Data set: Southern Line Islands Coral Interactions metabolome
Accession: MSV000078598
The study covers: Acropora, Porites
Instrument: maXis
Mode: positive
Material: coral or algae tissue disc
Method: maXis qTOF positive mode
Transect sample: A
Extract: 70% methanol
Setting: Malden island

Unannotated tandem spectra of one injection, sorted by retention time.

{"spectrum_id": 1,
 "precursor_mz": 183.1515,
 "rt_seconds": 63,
 "ions": [[91.012, 0.43], [95.973, 0.44], [97.957, 0.60], [101.950, 0.57], [106.963, 0.56], [107.070, 0.48], [114.960, 0.80], [115.966, 0.51], [116.970, 1.00], [117.972, 0.32], [120.087, 0.44], [120.952, 0.31], [123.080, 0.41], [125.976, 0.68], [126.968, 0.36], [134.061, 0.23], [137.057, 0.46], [138.963, 0.36], [164.962, 0.58], [174.984, 0.41]]}

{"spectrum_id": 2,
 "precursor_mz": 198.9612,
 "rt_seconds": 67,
 "ions": [[56.947, 0.25], [120.960, 0.30], [138.954, 0.40], [138.982, 0.23], [139.953, 0.52], [140.958, 0.23], [152.956, 0.36], [153.974, 0.30], [154.155, 0.14], [155.989, 0.41], [156.960, 0.98], [161.903, 0.04], [168.986, 0.36], [174.974, 1.00], [176.973, 0.21], [192.980, 0.23]]}

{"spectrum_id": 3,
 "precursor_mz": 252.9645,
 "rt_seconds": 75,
 "ions": [[86.961, 0.40], [105.066, 0.30], [112.921, 0.36], [115.961, 0.38], [134.957, 0.15], [153.952, 0.22], [158.921, 0.34], [165.898, 0.46], [166.920, 0.39], [166.956, 0.30], [172.991, 0.35], [182.912, 0.32], [184.963, 0.32], [188.980, 0.12], [190.892, 0.32], [196.116, 0.41], [198.930, 1.00], [199.917, 0.32], [200.983, 0.36], [201.838, 0.07], [214.926, 0.29], [216.935, 0.60], [216.945, 0.34], [216.997, 0.56], [217.929, 0.39], [218.883, 0.28], [218.930, 0.37], [220.952, 0.28], [223.097, 0.32], [225.915, 0.60], [234.951, 0.50], [235.944, 0.44], [236.949, 0.39], [237.297, 0.13], [240.135, 0.14]]}

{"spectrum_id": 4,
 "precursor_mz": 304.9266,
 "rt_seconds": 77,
 "ions": [[54.940, 0.06], [143.996, 0.29], [182.899, 0.38], [184.120, 0.25], [185.893, 0.14], [196.089, 0.41], [208.943, 0.35], [218.892, 0.20], [222.921, 1.00], [224.893, 0.49], [225.888, 0.36], [228.892, 0.40], [234.866, 0.45], [237.000, 0.38], [257.047, 0.54], [264.892, 0.19], [266.933, 0.30], [289.124, 0.42], [294.138, 0.05], [303.028, 0.31], [303.242, 0.42]]}

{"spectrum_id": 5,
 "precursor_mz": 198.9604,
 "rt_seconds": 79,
 "ions": [[106.986, 0.33], [108.959, 0.25], [116.928, 0.32], [119.891, 0.13], [120.954, 0.22], [122.946, 0.30], [129.071, 0.20], [134.936, 0.25], [138.953, 0.34], [139.005, 0.22], [139.953, 0.12], [140.946, 0.32], [146.077, 0.32], [150.954, 0.22], [152.950, 0.20], [156.958, 1.00], [157.965, 0.37], [166.953, 0.20], [170.961, 0.24], [174.973, 0.55], [175.970, 0.28], [176.979, 0.28], [192.980, 0.31]]}

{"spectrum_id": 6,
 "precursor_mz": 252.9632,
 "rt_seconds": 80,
 "ions": [[138.963, 0.32], [156.979, 0.24], [157.954, 0.27], [165.901, 0.22], [167.927, 0.18], [183.912, 0.16], [195.955, 0.25], [198.930, 0.25], [199.923, 0.05], [200.067, 0.27], [200.918, 0.32], [201.946, 0.35], [216.935, 0.44], [217.919, 0.25], [218.037, 0.11], [218.934, 0.25], [232.963, 0.18], [234.854, 0.04], [234.952, 1.00], [235.012, 0.22], [235.947, 0.27], [236.947, 0.42]]}

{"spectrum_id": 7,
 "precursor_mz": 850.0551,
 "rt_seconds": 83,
 "ions": [[364.098, 0.09], [433.406, 0.26], [596.836, 0.24], [676.661, 0.30], [678.615, 0.28], [697.650, 0.39], [699.044, 0.25], [710.998, 0.36], [718.708, 0.39], [736.700, 0.30], [740.757, 0.27], [752.635, 0.34], [808.006, 1.00], [809.009, 0.32]]}

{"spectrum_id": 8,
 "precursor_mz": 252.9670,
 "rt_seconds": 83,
 "ions": [[103.056, 0.32], [120.945, 0.27], [123.115, 0.26], [130.989, 0.24], [138.982, 0.27], [153.018, 0.26], [156.972, 0.27], [159.923, 0.28], [165.020, 0.29], [174.981, 0.32], [181.920, 0.26], [183.939, 0.40], [184.958, 0.28], [198.120, 0.19], [198.930, 0.49], [199.911, 0.26], [209.113, 0.24], [216.932, 0.56], [216.985, 0.21], [217.941, 0.32], [218.922, 0.09], [234.951, 1.00], [235.941, 0.43], [236.941, 0.28], [250.859, 0.20]]}

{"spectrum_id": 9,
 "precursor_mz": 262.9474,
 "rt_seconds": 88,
 "ions": [[107.981, 0.41], [134.913, 0.37], [134.941, 0.24], [138.975, 0.41], [142.980, 0.54], [147.113, 0.46], [156.897, 0.33], [182.931, 0.46], [184.977, 0.39], [187.130, 0.09], [194.906, 0.53], [196.945, 0.29], [198.923, 0.42], [200.937, 0.27], [203.865, 0.36], [209.087, 0.42], [216.945, 0.44], [226.918, 0.37], [234.954, 1.00], [236.944, 0.48], [244.943, 0.33], [245.931, 0.45], [252.960, 0.46]]}

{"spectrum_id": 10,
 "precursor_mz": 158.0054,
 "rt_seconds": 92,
 "ions": [[88.953, 0.30], [97.962, 0.35], [98.964, 0.24], [106.962, 0.32], [106.994, 0.40], [115.940, 0.25], [115.970, 0.62], [116.978, 0.27], [118.942, 0.27], [118.988, 0.28], [124.973, 0.38], [128.963, 0.26], [131.085, 0.27], [133.980, 1.00], [135.969, 0.27], [138.933, 0.18], [140.111, 0.23], [142.978, 0.62], [143.920, 0.07]]}

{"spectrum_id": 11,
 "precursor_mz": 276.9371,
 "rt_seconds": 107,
 "ions": [[67.952, 0.17], [123.084, 0.22], [130.884, 0.24], [146.963, 0.37], [152.952, 0.55], [172.996, 0.46], [188.100, 0.28], [194.906, 0.32], [194.942, 0.38], [198.933, 1.00], [207.860, 0.32], [210.956, 0.36], [212.926, 0.32], [216.939, 0.46], [216.965, 0.14], [220.063, 0.26], [230.925, 0.39], [231.898, 0.22], [234.957, 0.41], [235.953, 0.27], [250.103, 0.32], [258.895, 0.26]]}

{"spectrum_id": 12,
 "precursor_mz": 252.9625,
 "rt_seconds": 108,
 "ions": [[111.091, 0.27], [136.920, 0.22], [137.965, 0.38], [138.963, 0.20], [146.946, 0.25], [156.972, 0.24], [158.021, 0.25], [158.923, 0.05], [168.924, 0.23], [175.925, 0.06], [184.966, 0.22], [191.941, 0.34], [194.962, 0.12], [198.894, 0.19], [198.929, 0.43], [199.917, 0.18], [208.929, 0.18], [214.944, 0.08], [216.801, 0.16], [216.937, 0.59], [218.972, 0.11], [232.957, 0.10], [234.948, 1.00], [235.949, 0.32], [235.958, 0.24], [236.946, 0.19], [252.966, 0.39]]}
